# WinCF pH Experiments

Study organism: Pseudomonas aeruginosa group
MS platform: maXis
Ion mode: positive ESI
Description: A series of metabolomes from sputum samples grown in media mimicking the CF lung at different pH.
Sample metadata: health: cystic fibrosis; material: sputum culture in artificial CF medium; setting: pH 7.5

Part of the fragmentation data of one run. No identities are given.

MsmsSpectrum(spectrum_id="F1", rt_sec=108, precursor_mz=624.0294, peak_list=[(335.350, 4), (393.977, 6), (413.982, 6), (540.009, 13), (622.031, 100)])

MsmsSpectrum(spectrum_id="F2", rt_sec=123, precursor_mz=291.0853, peak_list=[(71.922, 15), (112.025, 13), (133.064, 13), (135.032, 10), (136.063, 79), (140.125, 13), (140.912, 12), (151.978, 12), (152.056, 100), (156.976, 11), (159.042, 10), (163.048, 13), (189.007, 12), (197.024, 12), (202.929, 11), (214.912, 12), (216.023, 11), (226.926, 10), (231.217, 15), (235.056, 9), (237.163, 12), (243.056, 10), (248.005, 11), (250.042, 10), (252.909, 9), (253.058, 11), (271.278, 11), (273.032, 10)])

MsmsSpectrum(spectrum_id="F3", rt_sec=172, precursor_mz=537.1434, peak_list=[(71.085, 6), (116.067, 6), (132.107, 7), (148.092, 7), (158.091, 7), (162.072, 9), (171.086, 7), (182.787, 7), (183.080, 6), (187.108, 7), (189.086, 7), (200.068, 7), (205.014, 52), (214.099, 12), (223.027, 72), (228.141, 7), (241.038, 100), (243.052, 8), (258.126, 8), (259.049, 17), (355.110, 11), (368.190, 7), (371.018, 9), (371.082, 25), (372.085, 7), (388.205, 6), (389.094, 15), (390.085, 11)])

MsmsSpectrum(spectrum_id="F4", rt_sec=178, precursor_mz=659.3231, peak_list=[(96.043, 15), (103.867, 17), (142.937, 18), (150.073, 15), (178.887, 20), (183.150, 25), (199.173, 15), (227.179, 28), (229.117, 35), (231.095, 100), (231.135, 26), (270.151, 18), (286.136, 24), (288.154, 16), (298.140, 50), (299.143, 16), (316.150, 61), (317.164, 15), (344.182, 45), (354.213, 17), (383.223, 20), (401.235, 34), (402.246, 32), (411.224, 27), (412.222, 17), (429.237, 37), (573.711, 15), (659.321, 46)])

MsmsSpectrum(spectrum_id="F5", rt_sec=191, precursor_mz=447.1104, peak_list=[(97.988, 10), (106.985, 10), (112.086, 10), (116.036, 10), (120.079, 20), (132.995, 10), (147.044, 11), (148.060, 10), (151.000, 10), (175.002, 36), (187.026, 12), (189.096, 10), (191.007, 11), (193.019, 69), (194.026, 14), (195.054, 10), (198.021, 10), (203.085, 14), (211.027, 54), (228.161, 9), (229.038, 100), (247.038, 12), (311.058, 19), (314.062, 10), (329.068, 49), (330.069, 22), (347.083, 15), (441.210, 9)])

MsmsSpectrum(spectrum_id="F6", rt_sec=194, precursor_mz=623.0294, peak_list=[(120.075, 25), (127.034, 21), (171.078, 21), (172.102, 25), (223.074, 23), (240.102, 21), (249.060, 21), (253.152, 23), (268.118, 20), (279.089, 21), (286.150, 25), (337.158, 25), (370.233, 22), (373.976, 20), (405.957, 22), (406.894, 20), (413.975, 20), (441.256, 25), (455.980, 23), (484.830, 25), (498.844, 26), (511.725, 21), (512.652, 21), (537.243, 26), (539.999, 100), (562.180, 21), (616.304, 21), (623.032, 75)])

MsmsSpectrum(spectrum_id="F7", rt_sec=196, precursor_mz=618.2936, peak_list=[(136.073, 100), (138.079, 73), (159.090, 63), (167.085, 66), (170.118, 78), (173.133, 64), (177.045, 72), (185.098, 73), (185.168, 52), (215.130, 66), (263.100, 50), (269.082, 74), (269.108, 76), (316.141, 73), (318.140, 60), (319.049, 54), (382.158, 57), (398.955, 58), (407.709, 68), (415.967, 61), (434.236, 70), (438.234, 51), (453.186, 58), (477.998, 72), (500.146, 62), (540.006, 77), (582.203, 53), (605.002, 61)])

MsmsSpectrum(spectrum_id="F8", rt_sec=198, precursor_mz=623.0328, peak_list=[(133.057, 34), (133.086, 34), (147.095, 40), (171.068, 35), (177.034, 31), (210.133, 45), (258.148, 37), (268.988, 29), (318.137, 32), (326.915, 30), (351.957, 29), (355.066, 31), (367.264, 34), (407.191, 29), (442.046, 37), (446.042, 30), (446.188, 34), (456.994, 45), (475.236, 53), (477.988, 47), (514.720, 34), (532.247, 32), (540.010, 57), (541.635, 39), (545.676, 33), (558.015, 52), (621.378, 29), (623.033, 100)])

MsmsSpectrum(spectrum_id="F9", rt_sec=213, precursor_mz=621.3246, peak_list=[(136.065, 38), (153.053, 42), (167.044, 49), (173.094, 37), (180.099, 43), (188.111, 43), (189.127, 52), (197.124, 46), (199.057, 42), (202.117, 40), (207.113, 39), (216.991, 39), (238.085, 38), (246.089, 38), (286.136, 75), (295.799, 45), (304.183, 40), (320.115, 100), (321.126, 52), (371.232, 47), (446.906, 39), (460.087, 49), (477.990, 43), (516.227, 39), (523.173, 43), (540.008, 85), (571.764, 48), (607.972, 39)])

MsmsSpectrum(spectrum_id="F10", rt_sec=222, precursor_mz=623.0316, peak_list=[(113.071, 30), (120.082, 34), (146.096, 28), (166.049, 29), (195.061, 34), (203.108, 28), (221.098, 36), (226.122, 60), (227.172, 29), (229.145, 28), (241.070, 28), (246.149, 27), (326.176, 28), (378.240, 33), (411.124, 30), (412.131, 29), (415.975, 27), (422.826, 29), (440.956, 30), (455.975, 31), (456.034, 27), (456.917, 28), (540.008, 61), (541.005, 39), (570.222, 32), (576.271, 27), (606.563, 38), (623.040, 100)])

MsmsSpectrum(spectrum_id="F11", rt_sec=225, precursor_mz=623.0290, peak_list=[(133.086, 20), (202.077, 18), (203.073, 20), (206.970, 19), (212.085, 23), (240.095, 19), (245.086, 22), (254.932, 19), (278.143, 26), (279.129, 20), (297.155, 18), (341.203, 21), (350.962, 23), (351.971, 19), (365.111, 21), (367.145, 21), (415.990, 28), (455.975, 18), (458.077, 24), (477.984, 33), (480.785, 19), (485.127, 19), (525.180, 19), (539.438, 19), (540.017, 31), (541.009, 19), (569.286, 18), (623.030, 100)])

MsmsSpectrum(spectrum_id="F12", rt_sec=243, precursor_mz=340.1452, peak_list=[(80.068, 11), (84.926, 11), (124.995, 11), (131.069, 9), (167.031, 9), (182.081, 10), (183.150, 10), (186.224, 10), (188.049, 10), (195.089, 9), (196.040, 10), (202.131, 8), (209.077, 10), (212.088, 9), (222.899, 8), (223.083, 100), (224.089, 23), (244.098, 8), (250.024, 9), (256.000, 8), (261.130, 11), (262.146, 9), (271.117, 9), (272.130, 10), (298.129, 8), (308.120, 9), (327.129, 9), (340.148, 15)])

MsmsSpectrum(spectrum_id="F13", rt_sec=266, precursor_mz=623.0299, peak_list=[(122.055, 17), (155.101, 17), (169.106, 23), (177.111, 22), (195.131, 21), (227.127, 19), (259.101, 26), (269.167, 22), (297.231, 18), (327.178, 20), (337.104, 19), (370.100, 22), (371.946, 18), (415.972, 21), (430.875, 20), (454.300, 21), (475.986, 17), (477.982, 17), (489.305, 18), (489.578, 18), (505.142, 20), (515.284, 17), (525.177, 20), (539.994, 66), (558.007, 26), (619.022, 19), (620.868, 19), (623.034, 100)])

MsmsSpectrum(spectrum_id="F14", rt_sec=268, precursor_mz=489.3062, peak_list=[(133.068, 67), (155.086, 47), (168.073, 44), (176.070, 46), (186.920, 41), (207.124, 36), (229.154, 42), (246.146, 42), (273.003, 40), (285.226, 36), (297.111, 46), (331.203, 46), (332.046, 41), (351.972, 40), (355.179, 39), (355.254, 51), (358.036, 36), (387.250, 42), (389.174, 46), (401.914, 39), (408.051, 40), (413.274, 47), (415.302, 50), (433.011, 59), (438.913, 54), (444.117, 38), (470.290, 74), (489.301, 100)])

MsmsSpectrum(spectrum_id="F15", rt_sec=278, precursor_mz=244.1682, peak_list=[(47.933, 9), (100.109, 13), (103.060, 12), (123.113, 11), (130.062, 20), (130.161, 23), (131.073, 9), (137.018, 9), (142.157, 23), (146.054, 13), (154.925, 12), (158.053, 13), (159.029, 13), (159.065, 100), (159.835, 13), (160.044, 12), (160.072, 22), (161.074, 11), (168.078, 14), (172.075, 38), (173.075, 15), (177.039, 11), (184.069, 10), (186.089, 9), (186.219, 10), (199.127, 9), (226.220, 13), (244.167, 63)])

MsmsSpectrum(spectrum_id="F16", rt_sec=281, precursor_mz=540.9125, peak_list=[(123.084, 9), (132.100, 10), (133.082, 9), (152.998, 45), (154.994, 15), (200.951, 12), (202.952, 13), (210.064, 19), (227.148, 9), (339.073, 9), (349.184, 9), (352.949, 100), (353.382, 11), (353.953, 27), (354.944, 95), (355.081, 9), (355.950, 22), (356.941, 11), (379.030, 39), (380.029, 19), (381.030, 70), (381.077, 15), (382.038, 11), (412.325, 11), (459.947, 13), (504.279, 18), (538.910, 14), (540.912, 66)])

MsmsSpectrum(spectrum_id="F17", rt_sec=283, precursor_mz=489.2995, peak_list=[(98.022, 36), (162.054, 23), (197.048, 28), (214.172, 23), (227.124, 29), (232.033, 33), (239.049, 23), (242.996, 24), (271.006, 29), (274.798, 24), (286.984, 25), (301.208, 24), (307.161, 27), (316.975, 27), (338.254, 23), (341.192, 32), (343.071, 27), (355.268, 28), (385.077, 26), (398.093, 23), (401.893, 25), (411.200, 25), (440.913, 24), (449.106, 24), (449.772, 23), (470.285, 55), (474.876, 24), (489.299, 100)])

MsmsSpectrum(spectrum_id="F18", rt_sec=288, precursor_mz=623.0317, peak_list=[(129.104, 23), (143.120, 22), (226.971, 20), (266.123, 21), (303.071, 24), (309.178, 28), (320.930, 28), (322.060, 25), (322.978, 25), (330.140, 30), (332.941, 21), (366.278, 24), (411.938, 24), (419.978, 22), (432.965, 22), (437.197, 24), (439.212, 21), (439.925, 20), (447.046, 28), (471.033, 25), (477.993, 43), (487.184, 22), (540.009, 51), (558.008, 37), (587.143, 31), (618.265, 26), (620.699, 29), (623.032, 100)])

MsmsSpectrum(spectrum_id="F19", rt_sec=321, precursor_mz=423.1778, peak_list=[(100.079, 10), (115.056, 15), (123.120, 9), (135.115, 10), (142.937, 100), (146.981, 7), (160.946, 10), (173.084, 11), (194.019, 11), (195.106, 10), (200.141, 10), (207.053, 8), (241.045, 10), (244.070, 10), (244.259, 20), (248.948, 12), (267.149, 9), (303.081, 7), (303.227, 10), (325.221, 12), (341.240, 9), (347.181, 10), (353.263, 12), (357.227, 9), (362.283, 7), (404.229, 8), (409.948, 10), (423.173, 9)])

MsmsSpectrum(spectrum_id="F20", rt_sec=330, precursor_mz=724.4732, peak_list=[(184.069, 12), (217.062, 7), (222.875, 6), (252.264, 8), (261.092, 7), (291.963, 8), (304.856, 7), (336.232, 6), (337.108, 7), (337.239, 11), (338.188, 7), (343.130, 8), (392.131, 7), (410.188, 8), (411.160, 7), (413.368, 6), (437.192, 100), (437.248, 6), (438.193, 15), (439.191, 17), (453.203, 6), (469.120, 6), (497.154, 7), (508.291, 6), (542.486, 8), (579.524, 6), (632.592, 6), (716.915, 7)])

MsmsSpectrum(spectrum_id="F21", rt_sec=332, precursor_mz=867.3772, peak_list=[(173.078, 16), (221.101, 10), (229.160, 11), (244.263, 19), (282.844, 13), (338.101, 11), (403.246, 11), (409.244, 11), (420.112, 11), (441.018, 10), (451.334, 15), (453.169, 100), (453.279, 11), (453.524, 10), (454.177, 14), (455.167, 22), (455.219, 10), (456.161, 11), (469.322, 9), (520.273, 11), (523.042, 10), (579.008, 11), (641.099, 12), (652.879, 11), (667.106, 12), (674.990, 10), (727.572, 9), (864.413, 17)])

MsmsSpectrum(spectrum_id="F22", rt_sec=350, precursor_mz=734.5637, peak_list=[(120.876, 6), (125.010, 7), (133.082, 6), (147.131, 6), (164.852, 6), (184.071, 100), (185.081, 11), (185.122, 7), (187.058, 7), (223.157, 6), (281.135, 5), (299.156, 6), (315.014, 6), (318.300, 14), (319.232, 6), (321.104, 6), (364.109, 6), (371.324, 7), (383.317, 6), (424.237, 6), (437.191, 28), (590.118, 6), (619.065, 6), (639.363, 6), (641.194, 8), (698.239, 6), (731.615, 6), (732.550, 6)])

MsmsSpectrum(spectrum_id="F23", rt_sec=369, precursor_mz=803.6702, peak_list=[(172.029, 9), (184.075, 100), (185.077, 22), (194.848, 7), (195.111, 6), (245.068, 7), (294.250, 7), (372.927, 7), (383.251, 6), (385.176, 6), (390.240, 8), (416.908, 6), (417.253, 6), (433.238, 7), (472.035, 6), (476.283, 23), (477.344, 7), (478.292, 7), (498.968, 10), (529.248, 7), (536.189, 6), (540.405, 7), (604.821, 10), (617.845, 6), (631.552, 6), (643.265, 6), (675.217, 7), (742.349, 7)])

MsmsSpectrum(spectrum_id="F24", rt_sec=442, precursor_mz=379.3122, peak_list=[(95.085, 9), (105.068, 9), (115.013, 11), (123.084, 8), (126.097, 9), (137.139, 6), (146.082, 10), (149.100, 10), (172.128, 7), (175.035, 6), (182.087, 9), (184.074, 24), (196.079, 7), (198.125, 8), (209.040, 6), (223.080, 7), (248.998, 6), (250.254, 6), (252.050, 8), (256.163, 9), (264.265, 9), (264.317, 9), (266.273, 9), (281.099, 6), (313.331, 9), (331.218, 7), (359.342, 7), (379.311, 100)])

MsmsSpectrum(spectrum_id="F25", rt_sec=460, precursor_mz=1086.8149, peak_list=[(146.981, 11), (184.071, 22), (229.090, 10), (262.278, 11), (313.911, 10), (330.906, 11), (450.279, 10), (573.548, 12), (695.469, 12), (698.497, 11), (747.458, 13), (749.672, 12), (754.546, 24), (754.603, 13), (755.343, 10), (755.492, 10), (755.540, 32), (755.586, 20), (756.553, 65), (757.554, 100), (758.550, 33), (760.571, 12), (780.171, 12), (782.556, 13), (783.574, 22), (784.577, 10), (785.588, 11), (816.467, 13)])

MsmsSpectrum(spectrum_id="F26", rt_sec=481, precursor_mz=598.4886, peak_list=[(104.108, 12), (111.114, 12), (117.099, 13), (127.151, 11), (133.084, 100), (141.161, 12), (151.102, 11), (155.186, 10), (166.100, 10), (177.110, 49), (178.121, 15), (192.127, 10), (205.081, 11), (211.234, 12), (221.144, 13), (250.059, 11), (264.268, 13), (274.180, 12), (283.175, 20), (286.312, 14), (297.114, 12), (301.292, 13), (312.293, 12), (371.237, 11), (374.726, 11), (376.024, 12), (538.599, 11), (581.474, 13)])

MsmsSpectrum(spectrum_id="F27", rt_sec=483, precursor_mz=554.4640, peak_list=[(89.068, 11), (90.063, 12), (99.089, 14), (112.113, 11), (117.089, 20), (127.150, 16), (133.084, 100), (134.095, 10), (140.038, 10), (155.179, 17), (169.193, 12), (177.110, 50), (196.131, 16), (211.238, 18), (223.064, 16), (229.132, 12), (255.142, 11), (255.263, 16), (256.077, 11), (269.186, 12), (271.314, 13), (283.180, 11), (283.219, 15), (283.276, 11), (286.009, 10), (299.300, 11), (355.068, 20), (356.079, 13)])

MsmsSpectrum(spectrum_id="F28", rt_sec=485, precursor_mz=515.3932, peak_list=[(123.114, 9), (165.110, 8), (166.085, 8), (185.111, 6), (202.129, 7), (204.132, 8), (225.083, 7), (225.160, 7), (230.136, 7), (232.124, 6), (235.032, 9), (237.102, 10), (248.135, 7), (254.251, 7), (267.143, 9), (294.305, 8), (300.299, 11), (305.196, 8), (323.235, 8), (388.973, 9), (392.273, 7), (404.197, 10), (419.224, 7), (420.251, 8), (439.242, 6), (466.798, 8), (485.409, 10), (515.391, 100)])

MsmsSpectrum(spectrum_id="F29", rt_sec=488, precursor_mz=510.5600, peak_list=[(107.047, 11), (118.069, 16), (124.090, 12), (149.139, 14), (156.068, 14), (174.126, 13), (186.070, 12), (202.129, 11), (204.092, 12), (220.127, 14), (230.121, 11), (236.298, 12), (236.753, 12), (237.102, 11), (242.050, 16), (248.124, 26), (258.273, 11), (266.133, 13), (268.309, 16), (270.303, 12), (282.315, 12), (327.106, 14), (394.343, 11), (396.371, 12), (428.156, 12), (461.454, 11), (468.247, 13), (510.561, 100)])

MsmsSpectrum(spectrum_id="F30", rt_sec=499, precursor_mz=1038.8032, peak_list=[(82.017, 10), (138.062, 9), (204.087, 15), (361.318, 11), (366.136, 8), (367.149, 8), (444.312, 7), (451.364, 7), (492.467, 23), (493.482, 7), (511.477, 8), (561.373, 8), (653.889, 9), (676.642, 7), (697.442, 11), (698.490, 8), (730.786, 9), (751.004, 7), (756.227, 7), (756.548, 100), (757.555, 36), (758.542, 12), (759.598, 9), (761.577, 8), (766.538, 7), (782.575, 7), (783.559, 7), (806.703, 8)])

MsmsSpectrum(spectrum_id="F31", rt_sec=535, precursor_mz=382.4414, peak_list=[(103.056, 14), (105.067, 13), (107.082, 12), (109.103, 15), (111.118, 16), (123.119, 10), (127.041, 15), (127.070, 12), (156.943, 13), (157.122, 10), (159.117, 11), (165.112, 12), (184.073, 18), (193.125, 11), (209.129, 13), (237.102, 10), (244.266, 12), (245.049, 16), (245.183, 16), (254.241, 11), (256.739, 13), (283.259, 13), (324.272, 11), (330.989, 15), (339.176, 10), (365.331, 13), (368.175, 16), (382.438, 100)])

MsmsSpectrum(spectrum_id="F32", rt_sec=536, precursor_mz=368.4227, peak_list=[(99.044, 48), (99.127, 54), (102.070, 38), (105.076, 59), (116.995, 47), (117.073, 39), (124.995, 55), (128.107, 43), (163.157, 60), (165.157, 57), (184.082, 52), (184.104, 35), (205.186, 48), (217.193, 40), (225.085, 47), (259.245, 78), (268.303, 52), (270.277, 46), (271.176, 100), (280.309, 43), (282.032, 47), (290.148, 56), (293.289, 39), (304.852, 31), (334.248, 46), (352.360, 37), (353.383, 41), (366.327, 43)])

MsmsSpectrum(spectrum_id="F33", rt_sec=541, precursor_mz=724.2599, peak_list=[(102.067, 11), (102.126, 11), (103.129, 9), (184.074, 100), (185.073, 12), (186.091, 6), (189.160, 6), (254.245, 6), (264.266, 6), (305.284, 6), (315.192, 6), (331.108, 6), (337.170, 6), (337.274, 20), (361.212, 7), (391.285, 8), (392.290, 6), (426.123, 6), (538.483, 6), (585.518, 20), (636.258, 8), (682.926, 6), (683.230, 57), (684.242, 22), (685.230, 32), (686.236, 17), (721.434, 6), (724.264, 7)])

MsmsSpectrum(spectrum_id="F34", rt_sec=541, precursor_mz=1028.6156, peak_list=[(127.120, 13), (146.067, 12), (149.022, 14), (167.037, 32), (221.190, 12), (279.156, 15), (284.130, 14), (335.183, 13), (393.373, 11), (407.285, 18), (409.253, 13), (413.268, 100), (536.512, 25), (565.254, 11), (566.238, 11), (575.489, 12), (621.318, 83), (621.409, 12), (621.449, 16), (622.319, 24), (623.244, 12), (623.313, 15), (624.303, 12), (639.320, 12), (643.297, 38), (647.392, 11), (659.260, 32), (661.287, 18)])

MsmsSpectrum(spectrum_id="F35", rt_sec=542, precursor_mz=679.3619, peak_list=[(133.079, 18), (167.031, 21), (181.181, 20), (184.068, 18), (215.137, 27), (217.143, 20), (223.050, 28), (241.186, 18), (253.089, 21), (264.258, 25), (271.204, 29), (279.116, 36), (282.288, 18), (314.333, 19), (327.177, 18), (335.173, 63), (353.132, 24), (353.186, 26), (453.121, 23), (509.184, 100), (510.188, 28), (537.504, 23), (565.250, 56), (566.250, 44), (621.312, 31), (622.304, 29), (643.291, 44), (677.351, 19)])

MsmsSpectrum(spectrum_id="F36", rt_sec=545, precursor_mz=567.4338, peak_list=[(91.050, 12), (97.105, 11), (105.076, 11), (109.104, 10), (123.040, 10), (153.164, 10), (159.120, 12), (175.109, 15), (177.132, 11), (202.123, 56), (220.133, 29), (221.118, 10), (230.114, 12), (231.180, 10), (248.126, 87), (249.130, 31), (265.845, 10), (266.137, 47), (267.138, 12), (268.147, 10), (394.410, 11), (425.397, 100), (425.484, 11), (426.397, 37), (426.471, 12), (427.407, 13), (485.277, 11), (509.543, 11)])

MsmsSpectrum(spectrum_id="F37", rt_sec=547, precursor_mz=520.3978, peak_list=[(57.047, 13), (133.101, 11), (154.120, 10), (168.087, 8), (186.078, 10), (213.130, 9), (228.195, 9), (248.798, 12), (251.092, 13), (254.248, 100), (255.255, 29), (256.254, 17), (266.263, 10), (268.299, 20), (282.264, 10), (319.263, 10), (393.240, 9), (394.383, 12), (398.383, 9), (401.345, 9), (423.383, 11), (432.387, 9), (439.355, 12), (444.357, 9), (449.222, 10), (464.515, 9), (493.472, 13), (520.398, 65)])

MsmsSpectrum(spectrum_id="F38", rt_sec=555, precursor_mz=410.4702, peak_list=[(97.073, 6), (102.055, 5), (111.048, 6), (123.022, 5), (124.995, 7), (129.094, 6), (132.983, 5), (148.121, 7), (158.188, 5), (165.161, 6), (168.790, 8), (175.000, 6), (178.940, 5), (184.073, 11), (186.226, 15), (199.141, 6), (207.138, 5), (212.238, 7), (214.255, 6), (241.733, 7), (242.282, 6), (243.287, 5), (265.261, 5), (290.256, 6), (301.139, 6), (381.303, 5), (408.366, 6), (410.469, 100)])

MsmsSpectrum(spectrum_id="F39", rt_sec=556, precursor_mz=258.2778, peak_list=[(93.060, 15), (119.066, 13), (121.103, 9), (130.061, 14), (142.877, 14), (146.065, 17), (147.064, 8), (149.090, 15), (157.080, 13), (158.063, 12), (159.094, 12), (174.057, 16), (174.105, 11), (175.060, 100), (175.103, 17), (176.030, 13), (176.069, 14), (187.104, 9), (188.068, 25), (188.101, 11), (189.079, 11), (200.096, 11), (201.115, 12), (202.080, 10), (211.065, 12), (211.120, 8), (212.068, 12), (214.111, 13)])

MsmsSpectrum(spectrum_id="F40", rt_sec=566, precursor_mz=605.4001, peak_list=[(97.099, 5), (123.133, 6), (124.087, 7), (166.051, 6), (166.094, 6), (197.076, 6), (207.059, 5), (218.913, 6), (225.071, 22), (226.082, 12), (251.097, 6), (265.248, 5), (277.212, 5), (282.326, 6), (284.290, 9), (381.176, 5), (432.249, 5), (433.247, 8), (433.361, 5), (489.335, 5), (493.274, 13), (494.286, 9), (499.962, 5), (545.380, 8), (557.406, 6), (597.475, 5), (602.444, 6), (605.400, 100)])

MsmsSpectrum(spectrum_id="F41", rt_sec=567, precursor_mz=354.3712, peak_list=[(116.107, 24), (123.117, 15), (124.120, 18), (149.131, 11), (157.102, 9), (158.148, 8), (165.168, 6), (186.178, 11), (196.053, 12), (231.143, 11), (238.251, 12), (242.231, 12), (254.136, 7), (266.275, 9), (283.760, 9), (284.293, 40), (285.297, 28), (286.287, 11), (291.242, 11), (297.134, 15), (298.175, 15), (298.290, 7), (307.153, 11), (313.164, 19), (319.251, 11), (336.355, 16), (352.353, 20), (354.369, 100)])

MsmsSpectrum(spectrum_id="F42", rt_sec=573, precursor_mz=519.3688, peak_list=[(109.101, 11), (129.072, 13), (143.075, 10), (166.082, 11), (179.103, 12), (181.051, 12), (241.265, 10), (249.095, 11), (251.126, 12), (252.274, 12), (256.258, 13), (261.115, 10), (282.287, 10), (295.114, 10), (333.174, 10), (333.265, 10), (335.176, 12), (337.933, 12), (343.304, 12), (349.199, 11), (368.164, 9), (407.240, 50), (408.245, 22), (471.405, 10), (478.353, 11), (501.485, 11), (517.463, 14), (519.365, 100)])

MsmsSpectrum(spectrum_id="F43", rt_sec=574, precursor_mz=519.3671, peak_list=[(98.985, 6), (109.070, 5), (119.045, 5), (135.085, 4), (150.160, 6), (151.109, 4), (166.085, 5), (170.157, 5), (181.045, 5), (239.145, 5), (264.227, 6), (274.035, 5), (278.065, 4), (282.283, 6), (284.301, 5), (288.793, 5), (295.116, 8), (296.112, 5), (388.194, 5), (407.240, 47), (408.246, 12), (409.237, 5), (463.288, 5), (471.413, 5), (483.410, 5), (501.592, 5), (517.419, 5), (519.368, 100)])

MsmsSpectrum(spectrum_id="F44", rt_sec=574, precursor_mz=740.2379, peak_list=[(96.052, 15), (135.119, 15), (137.151, 15), (145.894, 16), (145.950, 13), (150.078, 15), (163.147, 13), (184.072, 64), (186.082, 28), (263.220, 17), (293.276, 14), (327.204, 14), (337.293, 15), (341.314, 15), (345.218, 14), (354.221, 13), (373.331, 13), (425.451, 18), (433.690, 19), (601.522, 20), (603.533, 43), (638.576, 16), (682.509, 19), (699.206, 100), (700.218, 59), (701.216, 92), (702.207, 24), (738.526, 14)])

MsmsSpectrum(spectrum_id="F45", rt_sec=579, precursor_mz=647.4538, peak_list=[(114.095, 10), (115.088, 11), (124.095, 11), (174.137, 11), (175.030, 11), (195.020, 10), (208.105, 13), (209.072, 10), (219.191, 11), (250.243, 11), (262.254, 27), (263.257, 10), (266.906, 10), (275.196, 11), (282.314, 12), (294.138, 12), (316.199, 10), (377.233, 14), (383.256, 13), (394.289, 11), (401.127, 11), (462.392, 9), (482.528, 10), (535.423, 9), (537.340, 9), (553.175, 11), (644.564, 11), (647.445, 100)])

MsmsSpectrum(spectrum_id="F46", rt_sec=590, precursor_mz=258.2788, peak_list=[(106.069, 6), (109.072, 6), (122.079, 5), (131.081, 5), (133.053, 12), (134.058, 5), (135.066, 5), (136.101, 5), (144.028, 6), (146.058, 13), (147.068, 11), (156.063, 5), (162.077, 6), (163.104, 6), (175.061, 100), (175.109, 6), (176.066, 21), (186.051, 11), (188.068, 15), (189.075, 5), (190.094, 5), (198.102, 5), (199.077, 6), (200.106, 6), (202.081, 5), (214.100, 5), (216.922, 5), (241.144, 5)])

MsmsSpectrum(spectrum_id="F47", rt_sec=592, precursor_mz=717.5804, peak_list=[(50.983, 6), (72.018, 8), (109.029, 8), (155.017, 16), (155.190, 8), (173.134, 7), (184.072, 100), (184.105, 11), (185.076, 9), (252.273, 10), (264.268, 31), (265.074, 8), (265.264, 7), (268.081, 8), (282.277, 10), (283.263, 7), (337.261, 7), (397.222, 8), (482.265, 7), (482.539, 7), (506.526, 9), (518.492, 20), (519.499, 13), (536.509, 12), (537.504, 8), (546.341, 6), (576.515, 9), (579.524, 10)])

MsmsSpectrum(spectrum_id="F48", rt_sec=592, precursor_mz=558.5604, peak_list=[(98.064, 12), (109.106, 11), (121.062, 13), (133.085, 12), (134.997, 13), (165.116, 13), (173.129, 13), (177.119, 11), (193.154, 14), (195.104, 13), (201.153, 11), (215.178, 13), (247.252, 13), (274.224, 14), (278.284, 11), (307.222, 17), (322.357, 12), (343.183, 11), (363.220, 12), (387.314, 14), (443.340, 12), (444.403, 11), (476.829, 11), (499.405, 12), (506.798, 13), (555.463, 37), (556.481, 14), (558.565, 100)])

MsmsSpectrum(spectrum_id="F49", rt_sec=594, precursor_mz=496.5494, peak_list=[(139.152, 4), (163.151, 4), (165.091, 10), (182.067, 5), (204.130, 4), (240.269, 5), (244.262, 8), (254.285, 17), (255.289, 5), (258.279, 6), (259.290, 5), (268.298, 19), (269.305, 7), (272.295, 13), (282.320, 5), (285.333, 5), (294.321, 15), (294.346, 6), (338.389, 6), (339.410, 5), (355.358, 4), (396.383, 5), (451.391, 5), (457.325, 4), (478.541, 15), (479.542, 6), (494.568, 9), (496.550, 100)])

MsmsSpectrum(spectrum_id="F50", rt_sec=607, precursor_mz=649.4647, peak_list=[(111.095, 12), (118.086, 12), (124.103, 13), (136.073, 12), (156.123, 15), (157.165, 12), (213.075, 21), (213.112, 13), (214.068, 15), (231.177, 12), (261.217, 13), (264.269, 39), (266.156, 14), (280.266, 17), (292.237, 19), (297.286, 12), (367.249, 13), (438.501, 38), (461.292, 15), (537.340, 18), (589.436, 18), (590.434, 13), (599.189, 16), (646.620, 18), (647.451, 56), (647.556, 18), (647.617, 14), (649.466, 100)])

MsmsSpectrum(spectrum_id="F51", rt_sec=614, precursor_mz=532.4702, peak_list=[(124.086, 26), (125.135, 23), (149.057, 20), (151.105, 23), (166.090, 19), (167.099, 20), (174.195, 19), (205.011, 19), (210.186, 23), (211.080, 20), (212.240, 20), (213.249, 25), (233.183, 20), (240.260, 21), (256.269, 22), (263.165, 20), (264.864, 19), (266.160, 23), (270.320, 26), (276.229, 20), (284.299, 46), (310.316, 29), (317.260, 24), (321.138, 23), (374.435, 23), (515.453, 21), (530.429, 38), (532.474, 100)])
